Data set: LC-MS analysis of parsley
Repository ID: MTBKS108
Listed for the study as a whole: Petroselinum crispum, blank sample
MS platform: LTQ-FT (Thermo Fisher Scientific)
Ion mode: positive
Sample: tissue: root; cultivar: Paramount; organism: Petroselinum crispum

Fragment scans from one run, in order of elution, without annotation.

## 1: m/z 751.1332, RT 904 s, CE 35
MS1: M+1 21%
258.955 10
276.886 14
306.987 10
397.012 81
426.875 15
438.808 13
559.122 100
571.038 16
588.124 12
589.382 43

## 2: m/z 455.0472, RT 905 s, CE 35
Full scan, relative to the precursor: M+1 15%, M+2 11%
307.010 2
319.041 3
321.059 2
349.200 11
351.139 3
393.150 6
409.118 2
419.126 12
437.066 100

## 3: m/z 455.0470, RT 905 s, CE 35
307.069 3
319.087 2
321.115 2
349.075 14
351.133 3
393.147 7
419.053 13
437.059 100

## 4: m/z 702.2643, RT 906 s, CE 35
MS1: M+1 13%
376.983 30
446.002 19
492.194 33
512.280 23
522.026 44
536.278 16
613.887 22
626.453 19
655.870 96
684.270 100

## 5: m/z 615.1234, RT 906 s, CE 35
389.096 2
405.115 12
407.167 23
423.086 100

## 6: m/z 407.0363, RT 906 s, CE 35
214.961 28
239.086 2
301.109 12
345.142 4
371.082 19
389.059 100

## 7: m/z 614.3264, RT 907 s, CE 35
256.271 53
355.346 34
422.046 42
437.364 28
456.935 35
485.321 95
517.389 59
518.199 100
595.281 38
596.304 98

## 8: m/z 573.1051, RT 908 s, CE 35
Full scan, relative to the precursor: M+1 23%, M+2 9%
261.101 8
318.143 6
320.972 16
381.069 28
393.199 10
411.149 17
477.240 5
537.280 31
555.183 100
558.388 4

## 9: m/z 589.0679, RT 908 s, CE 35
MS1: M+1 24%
276.990 14
307.098 24
337.013 8
367.078 24
391.059 14
396.943 27
408.480 5
409.113 60
427.033 100
571.083 8

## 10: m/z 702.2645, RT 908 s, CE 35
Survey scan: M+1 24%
264.869 29
295.235 28
357.726 19
395.264 24
509.871 21
525.680 54
535.240 21
536.151 91
683.306 58
684.658 100

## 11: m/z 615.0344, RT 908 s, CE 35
405.114 14
407.143 18
423.064 100

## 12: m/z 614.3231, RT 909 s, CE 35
219.192 26
236.994 34
323.350 29
404.409 31
409.075 78
422.170 39
477.309 29
485.242 100
541.391 24
596.124 44

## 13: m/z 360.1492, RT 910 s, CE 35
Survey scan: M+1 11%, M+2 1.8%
198.127 6
258.873 6
276.766 7
288.910 20
306.896 14
324.214 22
325.021 100
341.788 8
342.392 10
342.994 67

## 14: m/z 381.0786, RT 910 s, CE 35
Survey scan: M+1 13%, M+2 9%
201.052 29
219.086 34
233.093 13
234.075 8
251.072 100
251.995 9
305.144 8
344.855 9
362.272 15
363.111 41

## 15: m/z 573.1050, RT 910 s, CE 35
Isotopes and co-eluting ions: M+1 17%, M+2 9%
261.159 18
321.025 6
345.385 5
381.102 51
393.225 13
410.754 24
469.159 9
493.054 5
537.108 16
555.227 100

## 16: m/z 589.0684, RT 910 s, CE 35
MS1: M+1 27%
277.051 13
307.066 24
318.966 5
336.878 9
367.058 27
391.026 11
397.078 23
409.094 58
426.406 7
427.074 100

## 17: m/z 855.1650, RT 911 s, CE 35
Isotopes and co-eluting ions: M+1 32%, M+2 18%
425.901 47
463.149 32
590.426 30
650.514 12
663.148 100

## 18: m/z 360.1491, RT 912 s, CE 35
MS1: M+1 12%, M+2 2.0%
162.919 5
198.097 7
258.811 5
276.732 6
289.064 19
306.908 14
324.295 27
324.992 100
342.286 22
342.939 61

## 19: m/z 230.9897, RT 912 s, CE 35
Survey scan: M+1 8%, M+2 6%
101.950 26
114.136 20
143.109 100
144.126 21
184.826 46
198.835 37
212.174 51
213.087 90
214.175 17
222.230 32

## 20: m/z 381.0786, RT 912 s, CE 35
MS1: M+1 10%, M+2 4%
179.051 6
201.016 50
219.076 30
233.094 14
234.115 6
251.070 100
252.132 8
335.672 7
344.746 8
362.833 69

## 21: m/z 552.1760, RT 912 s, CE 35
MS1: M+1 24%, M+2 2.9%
244.234 29
331.203 31
349.382 39
352.278 43
360.231 34
390.047 30
417.005 29
423.063 100
492.917 55
506.118 44

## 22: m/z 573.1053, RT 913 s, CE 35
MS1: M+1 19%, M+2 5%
287.079 6
320.973 10
332.658 7
350.814 9
375.219 7
381.155 31
410.878 12
469.045 6
537.189 24
555.216 100

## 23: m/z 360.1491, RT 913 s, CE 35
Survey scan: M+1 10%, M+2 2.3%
127.051 5
163.054 5
180.021 5
198.044 6
289.083 15
306.985 15
324.326 32
324.955 100
341.965 10
342.868 73

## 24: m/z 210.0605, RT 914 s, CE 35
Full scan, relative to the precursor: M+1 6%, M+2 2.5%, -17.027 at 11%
175.023 5
192.866 100

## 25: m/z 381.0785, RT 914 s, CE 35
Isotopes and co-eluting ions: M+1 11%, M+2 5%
201.041 45
216.119 7
219.098 51
233.114 14
251.096 100
275.086 9
305.151 9
337.036 9
345.006 14
363.022 90

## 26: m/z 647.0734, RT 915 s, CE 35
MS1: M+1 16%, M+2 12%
421.176 12
439.040 100
454.231 7
455.119 49

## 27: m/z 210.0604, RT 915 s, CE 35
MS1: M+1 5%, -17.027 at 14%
174.952 6
192.890 100

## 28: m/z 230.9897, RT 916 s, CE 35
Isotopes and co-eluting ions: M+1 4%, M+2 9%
126.992 19
142.095 22
142.993 100
158.937 13
174.977 18
185.171 6
187.017 10
203.203 26
213.065 95
213.970 12

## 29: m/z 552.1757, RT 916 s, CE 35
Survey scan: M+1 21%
295.147 23
336.815 27
356.292 24
423.219 38
436.326 51
438.087 23
454.144 35
457.238 81
533.417 100
534.226 80

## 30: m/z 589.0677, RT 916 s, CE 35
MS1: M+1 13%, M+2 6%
277.038 14
307.081 23
319.010 4
336.873 7
367.042 23
390.978 13
397.009 25
409.049 67
427.066 100
571.203 5

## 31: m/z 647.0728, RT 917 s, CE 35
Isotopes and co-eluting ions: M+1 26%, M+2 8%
421.131 11
437.198 7
438.460 15
439.128 100
454.104 10
455.183 62

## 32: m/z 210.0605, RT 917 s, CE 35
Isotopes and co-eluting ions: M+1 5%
174.902 7
192.871 100

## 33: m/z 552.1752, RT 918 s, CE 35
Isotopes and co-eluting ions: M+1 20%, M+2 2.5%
208.910 18
245.175 38
317.123 16
323.223 30
360.088 22
423.104 100
445.405 18
453.860 36
507.841 30
534.186 34

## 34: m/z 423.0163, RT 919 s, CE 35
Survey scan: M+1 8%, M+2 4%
171.058 3
215.062 4
231.011 2
260.106 11
317.159 17
319.156 2
361.104 6
387.226 18
405.088 100

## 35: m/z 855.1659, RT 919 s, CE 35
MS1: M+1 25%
412.389 35
649.466 19
662.916 100
719.186 16

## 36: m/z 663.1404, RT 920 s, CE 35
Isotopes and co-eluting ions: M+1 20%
411.804 5
426.786 6
437.334 5
447.123 3
455.170 100
470.849 3
471.462 3
501.213 3
645.134 5

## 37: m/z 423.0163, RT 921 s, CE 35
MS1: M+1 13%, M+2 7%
170.944 4
215.160 4
231.025 3
260.091 14
317.180 16
361.114 9
387.168 20
405.091 100

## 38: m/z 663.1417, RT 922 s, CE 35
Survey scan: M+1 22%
262.956 4
437.117 17
452.901 4
455.151 100
466.800 4
471.197 16
499.189 4
529.101 7
559.192 7
645.192 5

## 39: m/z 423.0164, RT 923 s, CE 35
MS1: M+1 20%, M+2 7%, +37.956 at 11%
170.984 3
214.983 5
260.048 10
317.191 15
361.022 7
387.213 17
405.085 100

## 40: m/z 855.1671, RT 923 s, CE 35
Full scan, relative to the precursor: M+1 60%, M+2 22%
454.683 50
837.687 100

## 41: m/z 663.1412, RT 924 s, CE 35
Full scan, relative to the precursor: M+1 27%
263.299 4
393.247 3
397.181 3
437.159 10
454.059 5
455.175 100
463.131 4
481.229 3
645.207 4
654.047 4

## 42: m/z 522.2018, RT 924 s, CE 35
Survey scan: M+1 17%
289.021 11
325.076 100
342.831 48
370.232 11
392.931 11
406.291 19
487.108 25
503.497 20
504.485 28
505.268 24

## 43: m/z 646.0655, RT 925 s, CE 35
423.424 29
438.078 61
439.327 22
452.779 100
453.888 66
464.350 30
524.047 50
530.274 23
625.852 27
627.384 36

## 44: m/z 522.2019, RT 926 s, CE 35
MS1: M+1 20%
271.337 11
325.077 88
330.348 11
342.972 45
391.179 13
393.009 16
424.157 100
439.010 24
486.823 45
504.587 45

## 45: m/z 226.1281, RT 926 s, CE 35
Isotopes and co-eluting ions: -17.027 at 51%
162.916 13
179.978 5
185.004 3
209.044 100

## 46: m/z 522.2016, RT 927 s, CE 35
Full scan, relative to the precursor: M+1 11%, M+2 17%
324.896 100
343.346 17
418.151 21
424.240 69
476.086 28
486.581 25
487.327 18
504.015 32
504.710 26
509.989 17

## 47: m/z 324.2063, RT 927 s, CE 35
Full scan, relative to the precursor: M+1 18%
212.027 3
220.090 4
268.179 100

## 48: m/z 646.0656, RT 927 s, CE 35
393.042 26
433.314 20
437.137 100
443.469 85
453.043 77
454.067 51
473.239 50
509.373 36
624.632 22
627.535 34

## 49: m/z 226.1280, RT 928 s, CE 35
162.884 16
180.080 4
190.773 3
208.982 100

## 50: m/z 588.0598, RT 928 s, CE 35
365.082 17
366.121 20
382.129 20
395.162 49
407.154 39
408.091 18
425.005 91
426.028 48
544.134 100
569.133 13

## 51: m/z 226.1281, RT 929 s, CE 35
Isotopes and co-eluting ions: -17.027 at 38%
163.019 11
180.020 3
208.793 100

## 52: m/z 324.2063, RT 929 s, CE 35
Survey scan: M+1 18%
212.113 3
220.095 6
268.156 100

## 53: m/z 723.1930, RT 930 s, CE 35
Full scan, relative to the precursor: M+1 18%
320.937 50
411.230 40
519.211 16
525.207 46
531.051 100
560.881 62
593.330 26

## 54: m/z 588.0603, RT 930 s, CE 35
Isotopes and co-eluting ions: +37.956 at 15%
305.001 15
335.699 18
365.175 17
382.182 23
395.144 49
396.035 16
407.152 27
425.164 68
426.151 32
544.178 100

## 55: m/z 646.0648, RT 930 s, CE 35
393.060 37
435.116 19
436.823 89
438.027 19
453.060 100
454.179 62
463.220 20
463.872 22
479.434 19
516.298 32

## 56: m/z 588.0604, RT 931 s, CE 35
305.003 12
305.955 10
365.204 14
382.032 10
395.043 81
406.901 23
408.014 18
425.122 65
426.037 43
544.141 100

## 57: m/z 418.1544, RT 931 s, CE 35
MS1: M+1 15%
256.050 11
302.117 21
312.670 11
313.965 22
322.112 26
328.102 28
356.160 47
374.152 46
400.127 100
401.121 22

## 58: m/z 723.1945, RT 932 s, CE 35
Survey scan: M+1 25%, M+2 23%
278.077 94
331.203 100
429.250 73
512.002 67
531.189 33
614.639 100
678.923 36
705.172 100

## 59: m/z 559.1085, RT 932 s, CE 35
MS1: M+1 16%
361.051 49
367.154 29
378.191 71
379.238 78
395.140 26
396.271 59
397.188 100
425.042 73
540.105 62
541.261 83

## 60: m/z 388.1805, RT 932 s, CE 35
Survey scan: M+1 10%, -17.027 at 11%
145.021 9
162.981 23
208.890 100
299.911 20
324.899 80
342.015 7
344.227 17
368.007 10
370.184 40
371.098 11
